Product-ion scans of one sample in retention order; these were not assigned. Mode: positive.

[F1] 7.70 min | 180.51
94.92 7, 98.86 7, 104.72 12, 105.99 8, 120.64 6, 122.67 11, 134.70 7, 138.65 10, 147.25 7, 148.73 26, 149.53 11, 150.45 8, 152.73 19, 154.72 13, 161.85 18, 162.79 100, 165.77 23, 180.75 48

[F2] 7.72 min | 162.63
88.43 15, 100.62 5, 104.87 38, 106.69 45, 107.49 16, 116.72 14, 118.67 26, 129.87 20, 130.69 19, 131.60 4, 134.48 20, 143.53 10, 144.61 45, 147.59 12, 148.62 14, 162.81 100

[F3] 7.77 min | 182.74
126.66 13, 154.62 100, 182.77 19

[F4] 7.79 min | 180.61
104.75 24, 105.63 7, 106.45 6, 110.79 14, 122.82 19, 133.43 8, 134.89 23, 145.17 5, 148.49 41, 152.14 10, 162.02 14, 162.82 100, 165.59 8, 166.62 32, 180.77 37

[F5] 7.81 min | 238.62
146.72 6, 152.93 13, 162.65 100, 164.78 8, 176.51 10, 180.71 13, 206.76 9, 209.32 11, 220.69 48, 223.10 5, 224.39 17, 238.86 19

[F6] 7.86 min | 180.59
98.52 7, 104.74 7, 116.64 5, 120.64 14, 122.83 33, 144.65 21, 147.28 9, 148.72 42, 162.76 100, 163.61 6, 164.76 24, 165.65 6, 166.53 25, 180.85 37

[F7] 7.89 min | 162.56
89.45 6, 92.87 4, 100.63 5, 106.59 33, 115.98 15, 118.60 9, 126.92 2, 130.79 22, 131.80 6, 134.86 22, 144.44 23, 148.12 9, 162.73 100

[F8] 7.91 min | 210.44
94.64 8, 102.65 14, 142.05 6, 147.63 16, 148.77 100, 163.41 20, 165.11 9, 176.88 12, 177.57 41, 181.28 5, 187.55 29, 192.07 6, 192.85 98, 195.03 7

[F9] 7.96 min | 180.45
104.59 33, 106.60 8, 122.92 30, 134.58 6, 138.73 7, 147.68 13, 148.53 15, 149.39 24, 152.90 5, 161.22 8, 162.67 100, 165.11 5, 166.67 13

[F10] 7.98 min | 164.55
104.48 17, 106.74 17, 117.63 16, 118.89 5, 119.62 22, 120.67 15, 131.62 27, 132.59 100, 133.60 48, 134.72 5, 136.99 6, 146.41 21, 148.93 10, 149.93 72, 150.56 66, 164.82 34

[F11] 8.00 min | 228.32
88.83 34, 114.53 9, 166.61 23, 181.82 10, 210.00 23, 210.76 100, 214.93 9

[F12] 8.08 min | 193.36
58.27 5, 116.54 10, 132.82 13, 136.70 4, 147.71 6, 149.45 5, 160.81 5, 161.55 68, 164.96 4, 170.02 9, 174.83 9, 175.62 17, 178.66 29, 179.40 100, 180.91 18

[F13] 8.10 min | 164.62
94.68 6, 98.91 5, 104.56 16, 107.21 12, 109.61 12, 117.49 8, 119.68 12, 120.37 21, 122.90 12, 131.51 47, 132.58 97, 133.54 37, 146.75 8, 149.86 36, 150.53 100, 161.77 18, 162.78 11, 164.75 69

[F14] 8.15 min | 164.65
104.72 4, 106.71 6, 117.68 10, 120.55 17, 121.31 5, 128.09 14, 131.45 23, 132.62 46, 133.48 23, 148.23 4, 149.57 11, 150.39 100, 164.96 30

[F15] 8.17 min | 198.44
66.55 48, 84.46 15, 96.71 11, 110.87 11, 113.78 20, 152.09 12, 152.87 13, 161.54 30, 162.70 73, 165.56 85, 171.10 28, 172.25 60, 179.81 66, 180.82 100, 182.73 18, 183.51 42, 184.28 27

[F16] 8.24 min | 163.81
88.90 5, 89.66 24, 102.54 4, 104.65 7, 105.73 11, 106.63 31, 117.52 8, 119.58 9, 120.62 7, 129.92 5, 131.56 77, 133.53 100, 137.55 8, 145.52 10, 149.49 74, 163.64 75

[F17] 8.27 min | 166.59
80.90 7, 104.66 57, 105.49 25, 107.07 29, 119.84 8, 120.72 7, 122.54 45, 124.58 9, 132.49 8, 133.66 5, 134.66 88, 136.82 6, 146.90 9, 148.73 74, 149.49 9, 150.80 16, 151.89 43, 152.50 100, 166.74 15

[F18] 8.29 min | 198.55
85.93 34, 96.84 10, 113.64 20, 124.69 48, 141.36 14, 142.81 19, 148.80 13, 152.70 8, 154.81 11, 162.61 38, 165.26 12, 165.98 27, 166.64 10, 168.35 14, 179.71 100, 180.75 57, 182.20 10, 183.73 28, 184.60 30, 198.74 40

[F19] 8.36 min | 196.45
104.64 4, 163.55 100, 164.82 5, 180.68 12, 181.36 56, 182.31 5, 196.40 8

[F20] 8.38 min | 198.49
113.70 15, 122.51 17, 136.52 13, 138.52 21, 142.00 36, 148.88 11, 154.78 17, 155.95 5, 162.49 24, 163.17 42, 164.70 13, 165.56 26, 166.71 26, 167.75 13, 169.90 11, 179.58 34, 180.66 100, 183.48 34, 184.31 23, 198.57 32

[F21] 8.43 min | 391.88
112.61 12, 148.89 94, 166.62 54, 258.09 5, 260.26 47, 278.62 100, 279.71 7

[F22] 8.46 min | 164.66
68.82 12, 104.74 18, 105.55 4, 122.53 9, 131.71 28, 132.62 100, 133.66 18, 134.62 5, 135.71 4, 146.58 4, 148.04 18, 149.51 42, 150.43 80, 165.01 31

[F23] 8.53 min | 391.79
112.50 4, 148.83 82, 149.81 6, 166.65 46, 260.29 56, 278.62 100, 279.58 5

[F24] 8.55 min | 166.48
104.64 55, 105.75 14, 119.72 30, 122.68 19, 134.17 54, 138.71 8, 140.66 8, 147.58 8, 148.93 100, 151.82 54, 152.54 90, 166.58 66

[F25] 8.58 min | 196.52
163.59 100, 164.77 5, 168.75 5, 178.72 7, 179.49 5, 181.23 49, 182.34 5, 196.35 5

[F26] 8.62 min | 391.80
112.47 5, 148.83 100, 149.56 5, 166.61 42, 260.33 39, 278.61 94

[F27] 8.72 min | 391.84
112.52 5, 148.86 87, 166.68 39, 259.56 8, 260.39 45, 278.63 100

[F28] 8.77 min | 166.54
92.65 11, 104.82 26, 110.82 15, 122.71 10, 133.53 22, 134.58 73, 138.89 12, 143.55 12, 148.64 63, 151.06 19, 152.44 100, 166.76 19

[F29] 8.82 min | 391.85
148.87 94, 166.65 39, 259.75 6, 260.41 35, 278.62 100, 279.68 7

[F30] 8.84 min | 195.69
162.66 25, 163.61 100, 176.63 5, 180.53 10, 181.39 55, 195.60 7

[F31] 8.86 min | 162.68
56.62 6, 105.12 4, 106.57 36, 116.92 14, 118.67 36, 120.72 12, 129.72 15, 130.63 6, 131.72 3, 134.24 9, 144.75 23, 147.89 4, 148.52 20, 149.48 8, 152.52 3, 162.85 100

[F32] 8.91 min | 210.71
80.68 8, 104.83 7, 108.81 9, 110.65 5, 122.91 5, 136.77 15, 137.44 6, 148.89 100, 174.72 9, 177.02 18, 177.68 6, 178.99 4, 192.88 29, 196.39 9, 208.68 4, 210.99 8

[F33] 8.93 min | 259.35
115.56 15, 125.40 12, 128.73 19, 129.87 5, 162.73 14, 182.46 6, 198.87 16, 216.42 5, 217.36 27, 219.72 4, 221.81 7, 230.37 6, 231.39 10, 240.63 7, 241.84 17, 245.20 63, 259.01 100

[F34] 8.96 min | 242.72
82.70 5, 162.39 9, 169.27 12, 178.76 14, 182.78 40, 189.61 9, 209.79 7, 210.76 34, 213.95 2, 228.62 34, 233.79 21, 242.81 100

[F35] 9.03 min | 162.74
88.70 12, 103.76 7, 106.47 19, 116.76 10, 117.52 3, 118.58 34, 129.63 6, 130.78 18, 131.41 11, 134.46 6, 144.53 12, 147.64 11, 148.43 8, 160.41 5, 162.64 100

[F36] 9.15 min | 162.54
62.45 6, 105.16 8, 106.33 46, 116.47 6, 118.71 61, 129.65 33, 130.60 25, 131.77 17, 144.06 5, 144.71 44, 148.60 32, 152.41 4, 160.30 4, 162.74 100

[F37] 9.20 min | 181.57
104.76 34, 109.66 12, 122.78 60, 123.63 5, 134.68 7, 148.66 69, 149.67 15, 152.25 28, 162.59 95, 163.81 30, 164.78 31, 166.18 17, 167.49 100, 181.92 20

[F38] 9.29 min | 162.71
100.81 9, 104.90 12, 105.73 9, 106.69 33, 118.55 17, 120.21 7, 124.19 3, 130.36 28, 131.49 8, 133.63 6, 134.62 9, 144.65 73, 145.64 9, 149.75 4, 162.75 100

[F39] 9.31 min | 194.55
161.55 69, 162.72 6, 176.44 13, 178.70 5, 179.52 100, 180.51 5, 184.74 7, 194.80 13

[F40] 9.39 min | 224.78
110.31 19, 126.37 20, 134.48 69, 139.85 15, 176.72 61, 177.46 28, 178.69 16, 180.54 52, 195.50 10, 196.68 13, 206.66 100, 224.79 54

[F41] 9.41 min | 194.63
136.83 4, 149.22 5, 161.61 62, 162.74 41, 176.63 20, 178.84 9, 179.53 100, 180.49 13, 194.77 22

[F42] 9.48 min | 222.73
138.75 21, 148.76 18, 176.59 100, 177.76 12, 186.78 21, 190.82 20, 193.93 7, 204.99 23, 208.60 14

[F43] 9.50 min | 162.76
88.18 3, 88.79 3, 94.93 3, 102.82 12, 104.75 9, 106.65 36, 118.65 14, 125.26 8, 130.52 44, 131.57 20, 134.66 15, 144.10 12, 144.85 12, 148.47 45, 149.64 12, 162.80 100

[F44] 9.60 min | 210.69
126.23 5, 129.38 6, 141.02 10, 148.80 100, 152.94 5, 166.60 7, 177.63 9, 178.48 12, 182.65 7, 192.88 25, 196.45 14, 210.95 16

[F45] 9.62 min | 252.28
122.17 26, 161.74 16, 178.67 33, 190.68 13, 192.90 7, 206.16 23, 229.78 42, 252.02 100

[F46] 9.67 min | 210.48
96.07 20, 104.59 35, 112.62 12, 148.67 100, 164.68 13, 177.65 65, 178.45 14, 192.85 45, 194.36 45, 195.61 21, 208.70 13, 210.60 83

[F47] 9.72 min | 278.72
148.79 100, 164.77 29, 166.45 35, 173.77 9, 204.54 85, 214.43 5, 216.63 9, 249.86 6, 250.64 26, 259.18 5, 263.72 24, 264.43 12

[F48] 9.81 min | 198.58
92.90 16, 110.61 15, 113.80 35, 116.92 6, 138.80 10, 152.57 24, 154.03 17, 166.30 46, 179.60 28, 180.85 83, 183.23 44, 184.62 40, 196.45 13, 198.60 100

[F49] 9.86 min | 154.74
80.72 19, 84.53 10, 94.89 11, 112.51 13, 122.60 25, 125.61 12, 126.55 21, 130.81 20, 136.49 100, 139.81 49, 140.65 13, 154.61 61

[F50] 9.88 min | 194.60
132.59 5, 148.76 8, 152.72 7, 161.58 53, 162.62 23, 166.88 13, 176.75 18, 179.52 100, 180.51 12

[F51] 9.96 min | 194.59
117.82 4, 132.50 6, 156.07 4, 161.51 54, 162.48 26, 176.45 4, 178.52 7, 179.48 100, 180.42 15, 194.89 8

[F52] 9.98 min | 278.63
148.71 54, 149.48 6, 166.58 54, 189.88 11, 198.74 4, 203.43 24, 204.44 100, 215.37 8, 216.53 6, 246.72 29, 264.36 9, 278.29 6

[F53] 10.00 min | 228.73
126.68 8, 143.33 12, 151.55 6, 164.73 11, 182.72 23, 184.05 20, 189.09 5, 209.35 100, 210.75 71, 214.89 7, 228.70 49

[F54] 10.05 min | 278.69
148.87 36, 162.89 18, 166.59 24, 172.79 11, 182.43 9, 204.37 100, 218.67 6, 219.94 7, 239.76 5, 245.75 8, 259.88 15, 262.70 33, 263.89 21

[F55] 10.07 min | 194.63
117.25 8, 156.83 4, 161.58 74, 162.65 44, 166.11 7, 176.78 17, 179.46 100, 180.33 10, 188.27 6, 194.70 9

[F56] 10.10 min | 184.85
70.58 9, 98.24 6, 110.76 16, 128.66 26, 134.42 14, 142.83 13, 143.48 34, 148.86 5, 152.52 87, 154.86 27, 156.39 53, 166.77 100, 170.61 7, 183.06 15, 184.56 96

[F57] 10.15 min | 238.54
110.81 8, 116.64 5, 122.82 29, 162.83 100, 174.67 8, 192.55 25, 202.30 5, 206.76 18, 210.30 17, 212.35 6, 219.70 8, 220.55 11, 223.74 32, 224.48 7

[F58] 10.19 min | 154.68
96.68 5, 108.99 7, 112.76 12, 122.70 41, 126.65 73, 134.46 10, 136.63 100, 139.72 19, 140.75 9, 154.84 77

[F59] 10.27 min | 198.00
80.65 18, 108.90 10, 112.65 20, 113.70 14, 136.81 8, 162.63 29, 165.68 8, 166.71 15, 167.69 26, 168.97 25, 179.66 71, 197.82 100

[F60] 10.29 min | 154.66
66.74 17, 82.74 16, 92.72 22, 93.82 5, 112.79 55, 121.67 6, 122.60 46, 126.78 100, 136.54 71, 140.46 67, 154.74 65

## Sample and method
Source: Pseudomonas aeruginosa
Instrument: LCQ Advantage
Run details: treatment: untreated; strain: PA14
Dataset: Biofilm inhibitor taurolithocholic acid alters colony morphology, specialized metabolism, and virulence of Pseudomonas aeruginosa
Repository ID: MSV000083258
